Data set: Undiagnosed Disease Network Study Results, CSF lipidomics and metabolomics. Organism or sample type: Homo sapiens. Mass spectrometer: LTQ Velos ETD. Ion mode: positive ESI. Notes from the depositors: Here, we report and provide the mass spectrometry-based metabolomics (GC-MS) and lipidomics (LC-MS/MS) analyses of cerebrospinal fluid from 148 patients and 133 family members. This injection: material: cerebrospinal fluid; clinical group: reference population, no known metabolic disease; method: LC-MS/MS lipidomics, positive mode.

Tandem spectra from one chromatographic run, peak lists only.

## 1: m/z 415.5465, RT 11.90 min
peak_mz	norm. int. [%]
115.076	100

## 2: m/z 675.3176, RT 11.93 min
peak_mz	norm. int. [%]
469.179	100
470.158	6

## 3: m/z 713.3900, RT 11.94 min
peak_mz	norm. int. [%]
467.291	7
583.320	5
628.234	3
653.364	17
654.275	38
655.330	100
657.311	4
677.301	3
694.627	4
695.331	9

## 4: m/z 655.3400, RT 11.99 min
peak_mz	norm. int. [%]
281.129	2
282.133	2
298.128	2
311.141	4
312.144	4
313.146	2
337.194	2
338.197	2
367.203	2
368.206	5
369.210	4
448.173	1
542.215	5
543.218	7
597.273	2
598.277	24
599.280	45
655.343	100

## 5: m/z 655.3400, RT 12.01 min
peak_mz	norm. int. [%]
340.158	4
448.165	3
449.184	3
543.214	4
597.352	4
598.311	37
599.300	100
623.401	5

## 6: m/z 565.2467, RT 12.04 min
peak_mz	norm. int. [%]
215.158	4
241.204	4
271.225	10
279.105	6
335.145	18
453.128	6
509.190	100

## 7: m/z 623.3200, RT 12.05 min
peak_mz	norm. int. [%]
147.117	2
148.120	1
189.164	1
223.051	1
224.055	1
239.046	1
244.998	2
246.001	1
295.110	1
296.112	1
321.028	1
322.032	1
352.178	1
377.092	2
378.095	2
379.097	1
433.154	8
434.157	17
435.160	11
510.184	1
567.256	1
623.316	100

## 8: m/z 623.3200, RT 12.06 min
peak_mz	norm. int. [%]
216.106	4
241.187	5
242.215	5
271.171	6
272.150	9
273.179	6
280.177	7
335.147	7
336.175	9
337.167	8
377.092	4
378.078	6
433.115	27
434.162	52
435.207	31
454.100	5
455.170	6
509.229	5
510.151	22
511.166	31
566.224	31
567.236	100

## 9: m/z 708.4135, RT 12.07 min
peak_mz	norm. int. [%]
200.996	11
295.309	8
334.004	11
372.376	15
441.275	10
463.221	16
520.382	11
536.533	9
538.395	10
621.364	100
622.505	73
623.530	9
633.666	11
648.786	8
653.311	10
665.012	16
672.285	14
673.427	24
688.122	19
689.762	32
690.389	13
691.361	31

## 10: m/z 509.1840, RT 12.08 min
peak_mz	norm. int. [%]
223.085	13
279.121	9
397.076	5
453.131	100
509.181	14

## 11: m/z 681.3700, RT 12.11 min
peak_mz	norm. int. [%]
621.445	22
622.371	100
625.479	5
639.549	12
663.542	6

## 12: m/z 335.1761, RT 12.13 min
peak_mz	norm. int. [%]
193.134	3
205.116	4
213.138	11
215.088	6
223.059	23
243.172	37
271.154	37
277.117	9
279.094	100
281.089	9

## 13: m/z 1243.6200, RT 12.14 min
peak_mz	norm. int. [%]
509.239	3
566.222	3
621.298	58
622.309	100
623.295	50

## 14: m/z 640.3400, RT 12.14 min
peak_mz	norm. int. [%]
329.837	3
332.181	7
380.087	5
387.328	6
388.263	8
426.200	6
433.299	15
434.349	11
437.255	4
472.183	5
528.182	3
552.653	8
584.342	30
597.528	4
623.427	100
624.142	3

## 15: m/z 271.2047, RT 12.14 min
peak_mz	norm. int. [%]
121.091	6
159.057	47
187.136	4
213.145	4
215.064	100

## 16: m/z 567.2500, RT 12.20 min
peak_mz	norm. int. [%]
271.214	4
272.227	5
273.215	4
335.230	5
336.197	8
337.166	8
454.167	3
455.151	5
509.278	4
510.261	36
511.194	100

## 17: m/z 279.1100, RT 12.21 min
peak_mz	norm. int. [%]
149.027	17
159.185	5
167.033	5
187.107	10
193.104	4
205.083	86
215.142	34
223.060	100
261.242	6

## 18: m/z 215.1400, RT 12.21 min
peak_mz	norm. int. [%]
121.139	3
157.122	6
159.032	100
173.204	8
187.146	18
197.211	15

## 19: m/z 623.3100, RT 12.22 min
peak_mz	norm. int. [%]
147.117	2
148.120	1
216.147	1
223.051	1
224.056	1
239.046	1
244.997	1
272.209	1
279.113	1
296.113	1
377.091	1
378.094	2
379.097	1
433.153	5
434.157	14
435.160	11
454.123	1
455.130	1
510.188	1
511.191	2
567.250	1
623.316	100

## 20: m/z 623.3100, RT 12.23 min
peak_mz	norm. int. [%]
241.188	5
242.209	5
243.194	4
271.193	6
272.216	7
273.224	6
335.180	6
336.200	10
337.172	7
433.159	4
434.150	8
435.146	6
455.118	3
510.181	15
511.176	30
566.255	27
567.210	100

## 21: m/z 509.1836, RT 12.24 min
peak_mz	norm. int. [%]
223.044	12
279.102	9
397.068	4
453.131	100

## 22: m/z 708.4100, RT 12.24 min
peak_mz	norm. int. [%]
175.142	13
253.094	16
346.316	21
396.284	24
448.263	25
459.517	41
484.382	16
502.331	16
583.598	47
598.915	49
610.524	27
621.423	84
622.384	55
634.509	24
643.281	14
646.684	19
664.207	17
665.356	46
685.191	42
689.608	33
691.323	100
695.703	27

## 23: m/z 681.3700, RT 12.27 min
peak_mz	norm. int. [%]
423.319	4
507.387	6
523.585	3
560.580	5
596.816	6
605.467	4
607.530	4
621.319	66
622.373	100
625.598	8
639.162	8
646.134	5
663.375	16
664.579	3
672.534	5

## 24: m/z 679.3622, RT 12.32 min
peak_mz	norm. int. [%]
192.191	12
205.120	21
259.294	11
297.195	22
301.129	15
399.469	12
407.269	14
426.352	21
439.028	25
505.244	10
519.255	11
541.137	11
549.256	14
568.304	16
581.285	14
605.208	27
606.234	17
619.543	100
621.353	49
644.334	17
661.495	31
662.383	29

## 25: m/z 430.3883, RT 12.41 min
peak_mz	norm. int. [%]
156.131	6
174.158	43
297.292	100
412.411	10

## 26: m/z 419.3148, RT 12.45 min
peak_mz	norm. int. [%]
71.093	11
85.097	34
99.094	4
113.120	13
127.085	83
141.144	14
149.015	12
167.035	4
261.121	17
275.113	100
279.147	6
289.296	14
293.129	38
307.328	4
362.304	3
363.193	5
401.294	11

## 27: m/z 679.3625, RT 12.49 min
peak_mz	norm. int. [%]
343.250	5
353.281	8
417.221	5
473.217	8
489.404	6
509.736	5
549.270	6
559.114	10
573.300	9
579.362	7
581.250	6
594.200	13
597.139	7
617.406	6
618.792	13
619.497	16
621.350	24
635.378	7
643.187	14
645.377	6
661.368	48
662.516	100

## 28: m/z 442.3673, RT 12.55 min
peak_mz	norm. int. [%]
122.060	56
214.077	17
280.015	14
280.037	14
308.254	16
348.193	16
357.146	100
371.313	22
399.365	35
411.828	18
442.372	56

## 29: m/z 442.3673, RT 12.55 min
peak_mz	norm. int. [%]
122.118	11
219.247	19
257.289	8
313.152	93
330.363	10
357.222	42
358.204	7
365.025	6
368.192	47
369.266	100
382.327	22
383.384	6
384.414	18
385.383	12
399.335	16
406.427	15
407.352	8
410.301	6
424.319	55
425.278	61
426.130	8
433.768	9

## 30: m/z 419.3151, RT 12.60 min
peak_mz	norm. int. [%]
85.078	27
99.108	4
113.145	11
127.097	85
141.099	16
149.011	13
261.130	16
274.273	8
275.111	100
279.194	6
289.232	16
293.154	42
307.239	4
361.005	3
401.396	7

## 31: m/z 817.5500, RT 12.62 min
peak_mz	norm. int. [%]
632.305	5
687.576	9
688.403	100
744.377	43
759.319	4
799.620	6
800.547	12

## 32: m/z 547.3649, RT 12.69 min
peak_mz	norm. int. [%]
237.250	17
269.194	9
311.164	13
337.362	22
341.204	10
416.794	9
417.467	8
431.102	8
459.232	10
461.494	13
462.250	10
473.253	9
486.918	24
487.660	9
489.121	25
491.206	10
511.094	16
512.271	12
515.556	12
528.821	25
529.523	100
530.343	99

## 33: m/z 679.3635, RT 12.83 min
peak_mz	norm. int. [%]
283.208	5
373.272	5
409.415	4
487.593	5
519.463	5
531.483	4
549.499	6
591.581	6
594.458	8
605.583	9
615.874	6
617.257	5
619.391	28
620.496	5
621.371	30
622.173	5
623.504	9
635.276	9
643.374	10
660.849	17
661.523	86
662.478	100

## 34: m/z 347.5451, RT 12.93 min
peak_mz	norm. int. [%]
234.881	4
287.058	4
289.201	6
290.096	5
291.088	100
292.225	7
304.809	3
312.105	3
329.254	20
330.275	7

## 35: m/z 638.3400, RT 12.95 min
peak_mz	norm. int. [%]
526.389	5
533.684	4
538.455	4
548.495	4
553.067	25
553.942	4
556.403	5
562.537	4
575.065	10
577.402	5
578.527	16
579.644	4
580.592	4
581.362	17
582.265	100
594.308	6
602.442	6
603.532	6
620.243	32
621.461	32
629.674	36
630.678	5

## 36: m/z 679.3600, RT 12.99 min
peak_mz	norm. int. [%]
219.203	7
363.212	4
379.216	4
549.542	8
591.245	7
594.557	19
595.257	5
603.426	6
605.191	9
618.618	10
619.373	14
620.774	7
621.396	13
622.255	4
633.390	5
635.435	12
642.627	5
643.535	11
644.457	11
649.408	4
661.500	58
662.491	100

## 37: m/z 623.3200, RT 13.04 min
peak_mz	norm. int. [%]
337.211	3
510.251	6
511.299	12
539.188	11
563.212	6
565.139	7
566.253	24
567.227	100
593.188	4
605.308	8
615.220	4

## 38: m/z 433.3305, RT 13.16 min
peak_mz	norm. int. [%]
83.103	6
85.096	61
99.099	27
127.083	100
141.114	92
148.941	10
167.049	5
273.924	4
275.098	93
289.083	72
293.110	75
303.303	4
307.164	54
320.868	10
322.922	6
373.095	8
375.036	5
377.121	6
397.306	4
415.280	18
416.275	16
433.334	18

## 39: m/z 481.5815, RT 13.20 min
peak_mz	norm. int. [%]
120.081	11
121.087	78
181.108	100

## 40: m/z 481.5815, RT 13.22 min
peak_mz	norm. int. [%]
120.035	4
121.029	24
181.076	100
182.142	4
423.118	6
463.341	10
464.242	4

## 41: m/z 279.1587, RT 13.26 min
peak_mz	norm. int. [%]
149.023	100
279.157	5

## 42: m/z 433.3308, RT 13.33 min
peak_mz	norm. int. [%]
83.089	5
85.115	62
99.126	29
127.085	91
141.075	100
149.091	9
167.065	5
275.056	86
289.092	74
293.148	63
307.187	40
320.954	5
322.999	3
373.198	4
375.070	4
415.391	12
416.341	6

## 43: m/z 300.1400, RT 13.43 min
peak_mz	norm. int. [%]
168.191	4
199.085	3
200.021	6
216.108	5
218.171	3
236.108	4
239.287	3
240.286	12
242.280	6
254.140	5
264.134	4
265.232	7
282.159	48
283.188	100

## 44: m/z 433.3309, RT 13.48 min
peak_mz	norm. int. [%]
85.117	55
99.127	27
127.100	97
141.139	93
149.015	13
167.184	4
273.842	3
275.130	83
289.081	100
293.199	47
307.143	40
320.979	3
377.165	5
415.258	8
416.331	4

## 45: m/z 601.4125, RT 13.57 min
peak_mz	norm. int. [%]
543.319	5
544.431	3
545.348	100
583.374	4
584.523	5

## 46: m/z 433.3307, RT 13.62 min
peak_mz	norm. int. [%]
85.116	55
99.080	23
127.100	82
141.093	99
149.015	11
167.068	4
275.081	89
289.093	100
293.171	35
307.163	29
415.333	5
416.233	5

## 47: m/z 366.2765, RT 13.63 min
peak_mz	norm. int. [%]
89.014	5
121.022	100
211.235	30
229.288	17
348.311	4
349.297	3

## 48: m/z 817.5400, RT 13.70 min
peak_mz	norm. int. [%]
282.942	100
535.424	27
557.427	26
575.408	4

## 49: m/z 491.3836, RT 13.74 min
peak_mz	norm. int. [%]
94.034	22
95.084	33
109.042	28
109.101	31
111.114	37
123.117	28
129.055	21
154.834	25
164.920	52
167.020	28
251.766	25
259.778	24
270.244	66
345.042	25
371.161	100
420.688	28
465.045	29

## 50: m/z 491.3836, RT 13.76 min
peak_mz	norm. int. [%]
270.194	70
359.225	10
371.162	17
403.208	36
415.239	11
417.258	13
429.195	12
431.163	37
432.113	21
433.201	39
434.162	19
435.240	17
447.517	25
453.018	11
455.273	18
456.148	14
463.529	10
473.389	100
474.236	41
475.384	9
482.697	28
483.364	10

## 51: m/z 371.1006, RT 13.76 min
peak_mz	norm. int. [%]
149.045	6
266.999	63
268.978	3
281.051	10
285.010	100
299.061	5
339.039	5
355.070	92

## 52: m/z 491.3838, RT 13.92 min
peak_mz	norm. int. [%]
109.110	28
159.092	27
164.920	96
236.938	28
270.241	49
336.887	29
371.163	100

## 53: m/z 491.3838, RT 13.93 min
peak_mz	norm. int. [%]
270.298	27
371.131	13
389.212	8
401.424	7
403.215	13
406.126	9
407.013	8
415.336	9
429.195	7
431.341	23
432.363	9
433.298	39
435.234	7
445.333	7
446.463	7
447.241	8
455.183	20
456.214	7
463.465	8
473.362	100
474.299	27
483.091	28

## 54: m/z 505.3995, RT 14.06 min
peak_mz	norm. int. [%]
225.120	6
275.184	6
375.178	9
385.159	14
387.205	11
417.317	9
419.906	23
420.956	17
423.112	9
431.353	10
445.178	31
446.158	7
447.190	32
461.212	20
462.311	8
469.201	26
470.224	13
473.559	9
475.092	10
487.304	100
488.254	65
497.037	55

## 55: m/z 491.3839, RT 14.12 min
peak_mz	norm. int. [%]
92.892	26
164.920	92
270.242	33
323.056	34
357.148	34
371.165	90
379.124	100
435.182	36
435.876	31
437.979	25

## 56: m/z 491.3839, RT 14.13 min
peak_mz	norm. int. [%]
270.277	24
283.249	12
329.225	12
371.190	18
379.160	14
403.199	16
407.152	11
409.359	24
417.246	13
429.397	8
431.161	41
432.098	14
433.161	35
435.170	61
445.281	8
455.180	19
456.011	13
458.499	12
472.519	16
473.307	100
474.358	29
482.805	61

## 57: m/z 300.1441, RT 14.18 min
peak_mz	norm. int. [%]
114.053	3
157.089	3
160.104	4
166.150	3
168.115	6
175.024	3
199.220	4
200.174	3
240.225	11
242.154	3
254.284	6
256.067	4
258.161	4
259.119	4
265.107	8
281.237	14
282.289	36
283.163	100

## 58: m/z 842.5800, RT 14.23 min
peak_mz	norm. int. [%]
369.284	15
406.179	17
624.480	18
669.623	14
727.088	12
731.434	20
757.565	23
758.309	18
763.583	15
779.373	14
782.386	30
783.701	15
784.615	97
785.413	21
786.434	57
787.524	100
796.932	26
806.658	13
814.307	12
824.186	44
824.910	14
825.653	27

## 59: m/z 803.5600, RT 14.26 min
peak_mz	norm. int. [%]
203.187	5
204.118	4
219.179	100
220.157	75
221.166	15
561.473	3
729.434	6
730.511	12
785.012	7
785.871	18
786.528	58

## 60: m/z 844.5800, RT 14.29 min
peak_mz	norm. int. [%]
378.454	33
419.328	28
430.098	14
532.403	41
557.381	17
601.380	22
626.434	100
654.300	37
674.654	17
676.620	15
726.703	37
732.526	72
733.532	18
758.592	39
759.373	70
769.820	53
783.856	25
787.201	44
788.612	83
808.545	42
810.682	28
826.891	53
